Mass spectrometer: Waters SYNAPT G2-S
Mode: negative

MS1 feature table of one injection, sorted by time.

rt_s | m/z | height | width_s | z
537 | 532.9756 | 4.0e4 | 82 | -
537 | 415.1799 | 3.5e4 | 25 | -
537 | 342.1341 | 3.5e4 | 40 | -
537 | 253.0878 | 3.4e4 | 63 | -
537 | 409.2374 | 2.6e4 | 19 | -
537 | 724.2533 | 2.5e4 | 26 | -
537 | 199.1690 | 2.5e4 | 17 | -
539 | 409.0630 | 4.5e5 | 93 | -
539 | 476.2756 | 3.3e5 | 6 | -
539 | 612.3270 | 2.1e5 | 6 | -
539 | 552.3061 | 1.9e5 | 6 | -
539 | 485.2757 | 1.0e5 | 34 | 1
539 | 613.3229 | 9.6e4 | 13 | -
539 | 595.0383 | 9.5e4 | 88 | -
539 | 523.0406 | 8.9e4 | 72 | -
539 | 526.9961 | 5.0e4 | 42 | -
539 | 468.9687 | 4.7e4 | 88 | -
539 | 389.1223 | 4.7e4 | 84 | -
539 | 542.9804 | 4.3e4 | 82 | -
539 | 480.9845 | 3.9e4 | 32 | -
539 | 551.0697 | 2.9e4 | 38 | -
539 | 494.9773 | 2.8e4 | 38 | -
539 | 652.3452 | 2.7e4 | 12 | -
539 | 562.9679 | 2.7e4 | 13 | -
539 | 534.9847 | 2.6e4 | 27 | -
539 | 269.5587 | 2.5e4 | 61 | -
539 | 202.9892 | 2.4e4 | 14 | -
539 | 352.1590 | 2.3e4 | 14 | -
541 | 445.0210 | 2.1e5 | 117 | 1
541 | 406.0589 | 1.9e5 | 63 | -
541 | 325.2359 | 1.9e5 | 71 | -
541 | 588.3262 | 1.5e5 | 6 | -
541 | 528.3048 | 1.4e5 | 6 | -
541 | 491.0570 | 1.1e5 | 99 | 1
541 | 528.9726 | 6.9e4 | 103 | -
541 | 411.0645 | 6.5e4 | 35 | -
541 | 597.0343 | 5.9e4 | 53 | -
541 | 335.0240 | 5.8e4 | 46 | -
541 | 439.2697 | 4.9e4 | 57 | -
541 | 369.2158 | 4.7e4 | 80 | -
541 | 488.9834 | 4.7e4 | 23 | -
541 | 407.2300 | 4.7e4 | 65 | -
541 | 478.9886 | 4.3e4 | 34 | -
541 | 520.9800 | 3.5e4 | 14 | -
541 | 458.9833 | 2.8e4 | 25 | -
541 | 456.9720 | 2.5e4 | 17 | -
541 | 332.9631 | 2.3e4 | 21 | -
543 | 464.3120 | 4.1e5 | 9 | -
543 | 338.8453 | 1.5e5 | 25 | -
543 | 271.2261 | 9.1e4 | 21 | -
543 | 260.8855 | 8.5e4 | 27 | -
543 | 529.2974 | 7.5e4 | 33 | -
543 | 413.0729 | 6.7e4 | 57 | -
543 | 365.0696 | 6.3e4 | 21 | -
543 | 627.1480 | 6.2e4 | 15 | -
543 | 466.3071 | 5.8e4 | 29 | -
543 | 335.1843 | 5.2e4 | 32 | -
543 | 293.0462 | 5.0e4 | 46 | -
543 | 262.8829 | 4.3e4 | 27 | -
543 | 315.1929 | 4.3e4 | 13 | -
543 | 387.0928 | 4.0e4 | 15 | -
543 | 350.1230 | 3.9e4 | 31 | -
543 | 659.0632 | 3.7e4 | 40 | -
543 | 512.9753 | 3.7e4 | 51 | -
543 | 247.8584 | 3.3e4 | 23 | -
543 | 540.9833 | 3.3e4 | 51 | -
543 | 492.9756 | 3.0e4 | 53 | -
543 | 286.9801 | 3.0e4 | 13 | -
543 | 634.0394 | 2.9e4 | 68 | -
543 | 264.8749 | 2.2e4 | 34 | -
545 | 340.8426 | 2.0e5 | 29 | -
545 | 342.8397 | 1.1e5 | 31 | -
545 | 245.8609 | 6.6e4 | 25 | -
545 | 258.8881 | 6.6e4 | 27 | -
545 | 243.8639 | 5.6e4 | 25 | -
545 | 351.1613 | 5.0e4 | 33 | -
545 | 663.0209 | 4.6e4 | 81 | -
545 | 385.0946 | 4.1e4 | 23 | -
545 | 510.9842 | 3.7e4 | 69 | -
545 | 665.0116 | 3.3e4 | 29 | -
545 | 280.9804 | 2.6e4 | 128 | -
548 | 333.1335 | 1.1e5 | 35 | 1
548 | 341.0011 | 8.4e4 | 23 | -
548 | 329.1659 | 6.9e4 | 40 | -
548 | 479.0697 | 5.5e4 | 44 | -
548 | 594.0459 | 3.4e4 | 15 | -
548 | 497.0342 | 3.3e4 | 13 | -
548 | 351.0486 | 3.2e4 | 13 | -
548 | 472.9846 | 3.1e4 | 15 | -
548 | 516.9765 | 2.6e4 | 19 | -
548 | 296.9771 | 2.5e4 | 21 | -
548 | 173.9257 | 2.2e4 | 17 | -
548 | 483.0684 | 2.0e4 | 13 | -
550 | 328.1693 | 3.2e5 | 40 | -
550 | 265.1910 | 9.9e4 | 27 | -
550 | 289.0741 | 9.8e4 | 63 | -
550 | 462.9844 | 6.9e4 | 88 | -
550 | 481.2340 | 6.2e4 | 80 | -
550 | 530.9746 | 5.5e4 | 98 | -
550 | 426.1098 | 4.5e4 | 66 | -
